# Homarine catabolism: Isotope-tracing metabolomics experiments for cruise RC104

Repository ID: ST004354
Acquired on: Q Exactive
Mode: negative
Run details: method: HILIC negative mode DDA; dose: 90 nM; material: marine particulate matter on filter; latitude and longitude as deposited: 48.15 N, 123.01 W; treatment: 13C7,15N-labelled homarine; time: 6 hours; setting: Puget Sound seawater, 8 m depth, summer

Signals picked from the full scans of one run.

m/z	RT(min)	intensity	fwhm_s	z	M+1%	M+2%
212.1226	4.65	1.5e4	34	-	-	-
161.0822	4.65	1.5e4	8	-	-	-
116.0241	4.65	1.5e4	9	-	-	-
87.0074	4.67	1.1e5	28	-	-	-
145.0509	4.67	8.7e4	6	-	-	-
133.0508	4.67	5.2e4	11	-	-	-
147.0665	4.67	3.8e4	6	-	-	-
138.0661	4.67	3.7e4	6	-	-	-
212.0178	4.67	3.6e4	25	-	-	-
97.0394	4.67	3.3e4	29	-	-	-
198.0779	4.67	1.6e4	16	-	-	-
100.0027	4.67	1.5e4	40	-	-	-
94.0285	4.67	1.5e4	19	-	-	-
180.8389	4.67	1.4e4	25	-	-	-
146.0349	4.67	1.4e4	12	-	-	-
101.0343	4.67	1.4e4	45	-	-	-
98.0347	4.67	1.3e4	17	-	-	-
61.1150	4.69	8.5e4	6	-	-	-
61.0360	4.69	3.9e4	15	-	-	-
134.8649	4.69	1.3e4	75	-	-	-
72.9918	4.71	3.2e4	27	-	-	-
182.9304	4.71	1.5e4	68	-	-	-
216.0764	4.71	1.4e4	21	-	-	-
115.0387	4.73	6.3e4	49	-	-	-
187.0239	4.73	3.2e4	24	-	-	-
212.1325	4.76	3.2e4	24	-	-	-
152.0376	4.76	2.4e4	21	-	-	-
99.0074	4.78	2.5e4	37	-	-	-
297.1527	4.78	1.5e4	23	-	-	-
474.2853	4.78	1.3e4	31	-	-	-
220.7922	4.83	1.7e4	29	-	-	-
211.2787	4.85	4.6e4	26	-	-	-
131.0347	4.85	2.5e4	16	-	-	-
95.0125	4.85	1.5e4	32	-	-	-
71.0125	4.85	1.5e4	40	-	-	-
129.0545	4.87	2.4e4	75	-	-	-
139.0025	4.87	2.2e4	20	-	-	-
135.0347	4.87	1.2e4	25	-	-	-
160.9483	4.89	2.1e4	29	-	-	-
61.0167	4.93	4.4e4	7	-	-	-
108.9951	4.93	2.7e4	23	-	-	-
107.9328	4.93	2.5e4	13	-	-	-
211.9114	4.93	1.9e4	59	-	-	-
355.1871	4.93	1.8e4	33	-	-	-
146.0349	4.93	1.3e4	14	-	-	-
250.0364	4.93	1.2e4	7	-	-	-
145.0508	4.96	7.5e4	15	-	-	-
154.9463	4.96	1.7e4	10	-	-	-
84.0441	4.96	1.3e4	13	-	-	-
113.0231	4.96	1.3e4	44	-	-	-
212.1231	4.96	1.2e4	20	-	-	-
134.0348	4.98	6.9e4	15	-	-	-
107.0431	4.98	6.3e4	21	-	-	-
136.0504	4.98	5.4e4	13	-	-	-
148.0505	4.98	5.2e4	13	-	-	-
147.0665	4.98	4.0e4	16	-	-	-
110.0347	4.98	3.7e4	12	-	-	-
173.0824	4.98	3.0e4	11	-	-	-
95.0237	4.98	2.9e4	20	-	-	-
116.0241	4.98	1.7e4	37	-	-	-
66.0084	4.98	1.5e4	9	-	-	-
162.0775	4.98	1.3e4	10	-	-	-
123.0187	4.98	1.3e4	28	-	-	-
101.0231	4.98	1.2e4	45	-	-	-
172.9569	5.00	3.9e4	153	-	-	-
206.0461	5.00	2.4e4	101	-	-	-
215.0670	5.03	1.3e4	23	-	-	-
156.0556	5.05	1.2e4	10	-	-	-
145.0508	5.07	9.7e4	6	-	-	-
120.0554	5.07	9.2e4	13	-	-	-
105.0445	5.07	6.7e4	21	-	-	-
121.0507	5.07	5.6e4	20	-	-	-
131.0351	5.07	5.2e4	11	-	-	-
130.0398	5.07	5.1e4	6	-	-	-
118.0398	5.07	4.5e4	5	-	-	-
157.0509	5.07	4.2e4	6	-	-	-
133.0508	5.07	4.0e4	13	-	-	-
171.0667	5.07	3.9e4	5	-	-	-
159.0666	5.07	3.6e4	12	-	-	-
163.0615	5.07	3.5e4	13	-	-	-
96.0554	5.07	3.0e4	15	-	-	-
177.0772	5.07	2.0e4	18	-	-	-
135.0665	5.07	1.9e4	10	-	-	-
149.0457	5.07	1.8e4	16	-	-	-
144.0555	5.07	1.7e4	15	-	-	-
119.0602	5.07	1.6e4	14	-	-	-
89.0132	5.07	1.6e4	12	-	-	-
113.0344	5.07	1.4e4	28	-	-	-
212.3615	5.07	1.3e4	20	-	-	-
61.1150	5.09	7.5e4	15	-	-	-
212.8741	5.09	4.9e4	25	-	-	-
211.2792	5.09	4.5e4	11	-	-	-
207.0882	5.09	1.3e4	8	-	-	-
61.0359	5.11	3.0e4	12	-	-	-
176.8424	5.13	4.6e4	30	-	-	-
178.8395	5.13	2.7e4	29	-	-	-
121.0282	5.13	2.1e4	35	-	-	-
198.9536	5.13	1.4e4	26	-	-	-
187.0606	5.16	1.6e4	22	-	-	-
61.0259	5.16	1.3e4	11	-	-	-
294.1788	5.16	1.2e4	58	-	-	-
61.0167	5.18	4.4e4	12	-	-	-
180.8391	5.18	3.2e4	12	-	-	-
188.0921	5.18	1.6e4	37	-	-	-
134.0460	5.20	7.7e4	25	-	-	-
93.0000	5.20	5.3e4	25	-	-	-
178.8421	5.20	3.7e4	35	-	-	-
212.0177	5.20	3.7e4	22	-	-	-
126.9038	5.23	5.8e4	18	-	-	-
92.0241	5.26	7.1e4	8	-	-	-
133.0508	5.26	4.1e4	9	-	-	-
212.2364	5.26	2.0e4	28	-	-	-
235.9530	5.26	1.6e4	6	-	-	-
61.0003	5.28	9.1e4	9	-	-	-
131.0351	5.31	4.8e4	40	-	-	-
207.9444	5.31	2.3e4	13	-	-	-
167.9516	5.31	1.9e4	13	-	-	-
110.0428	5.31	1.3e4	12	-	-	-
104.9267	5.37	1.8e4	42	-	-	-
151.9100	5.37	1.4e4	17	-	-	-
157.0859	5.37	1.2e4	7	-	-	-
145.0508	5.39	1.1e5	9	-	-	-
61.0255	5.39	1.8e4	52	-	-	-
252.9298	5.39	1.7e4	37	-	-	-
250.8914	5.42	5.0e4	24	-	-	-
133.0508	5.42	4.6e4	12	-	-	-
65.9972	5.42	3.7e4	30	-	-	-
163.0615	5.42	3.5e4	26	-	-	-
108.0190	5.42	2.0e4	32	-	-	-
61.0174	5.44	5.2e4	22	-	-	-
225.9262	5.44	2.4e4	13	-	-	-
186.9049	5.44	2.2e4	33	-	-	-
251.0315	5.44	1.2e4	21	-	-	-
62.9840	5.46	7.7e4	29	-	-	-
65.0132	5.46	6.4e4	8	-	-	-
231.9429	5.46	6.4e4	21	-	-	-
212.1311	5.46	3.8e4	64	-	-	-
210.9453	5.46	2.5e4	31	-	-	-
248.8932	5.49	1.0e5	19	-	-	-
129.0181	5.49	6.4e4	33	-	-	-
273.0760	5.49	3.0e4	33	-	-	-
281.2483	5.49	1.7e4	13	-	-	-
249.8927	5.49	1.4e4	12	-	-	-
245.8944	5.50	5.0e4	42	-	-	-
316.9208	5.50	4.0e4	24	-	-	-
124.9828	5.50	3.0e4	24	-	-	-
339.9270	5.50	1.5e4	13	-	-	-
73.0282	5.53	5.9e4	56	-	-	-
212.0171	5.53	4.4e4	37	-	-	-
61.9780	5.53	3.0e4	36	-	-	-
62.9912	5.53	2.1e4	37	-	-	-
248.9728	5.53	1.6e4	124	-	-	-
61.0167	5.55	6.5e4	12	-	-	-
401.8982	5.55	2.6e4	17	-	-	-
134.8638	5.55	1.8e4	19	-	-	-
158.9553	5.55	1.6e4	82	-	-	-
115.0055	5.55	1.5e4	62	-	-	-
61.0062	5.55	1.5e4	14	-	-	-
119.0602	5.55	1.3e4	45	-	-	-
62.1132	5.57	2.0e4	29	-	-	-
61.0255	5.57	1.8e4	22	-	-	-
160.9484	5.57	1.3e4	11	-	-	-
189.0773	5.57	1.3e4	19	-	-	-
61.1150	5.59	9.4e4	20	-	-	-
112.0504	5.59	2.3e4	25	-	-	-
138.0298	5.59	1.3e4	11	-	-	-
61.0361	5.62	4.7e4	27	-	-	-
164.9630	5.62	2.8e4	28	-	-	-
212.0320	5.62	1.5e4	29	-	-	-
253.0827	5.62	1.3e4	29	-	-	-
141.0002	5.64	7.9e4	53	-	-	-
141.0002	5.71	7.6e4	59	-	-	-
162.0662	5.71	2.7e4	16	-	-	-
125.8988	5.71	2.5e4	40	-	-	-
127.0500	5.71	1.8e4	25	-	-	-
212.0256	5.71	1.7e4	38	-	-	-
123.0187	5.71	1.7e4	41	-	-	-
167.9516	5.71	1.4e4	63	-	-	-
212.1323	5.73	3.4e4	15	-	-	-
123.6593	5.73	1.3e4	12	-	-	-
186.9576	5.75	2.0e4	45	-	-	-
140.9645	5.75	1.6e4	23	-	-	-
265.1572	5.75	1.4e4	70	-	-	-
61.1150	5.77	1.0e5	20	-	-	-
241.8985	5.77	6.7e4	47	-	-	-
61.0167	5.80	4.5e4	13	-	-	-
205.8613	5.80	2.0e4	31	-	-	-
220.7922	5.80	1.6e4	12	-	-	-
66.0084	5.80	1.6e4	17	-	-	-
212.3617	5.80	1.2e4	31	-	-	-
207.0658	5.82	5.6e4	44	-	-	-
211.2788	5.82	5.1e4	36	-	-	-
160.9532	5.82	1.6e4	87	-	-	-
169.8755	5.82	1.3e4	13	-	-	-
61.0057	5.82	1.3e4	13	-	-	-
152.0376	5.84	2.1e4	19	-	-	-
212.1228	5.84	1.7e4	99	-	-	-
74.0234	5.84	1.5e4	23	-	-	-
124.0004	5.84	1.4e4	12	-	-	-
61.0166	5.86	3.4e4	7	-	-	-
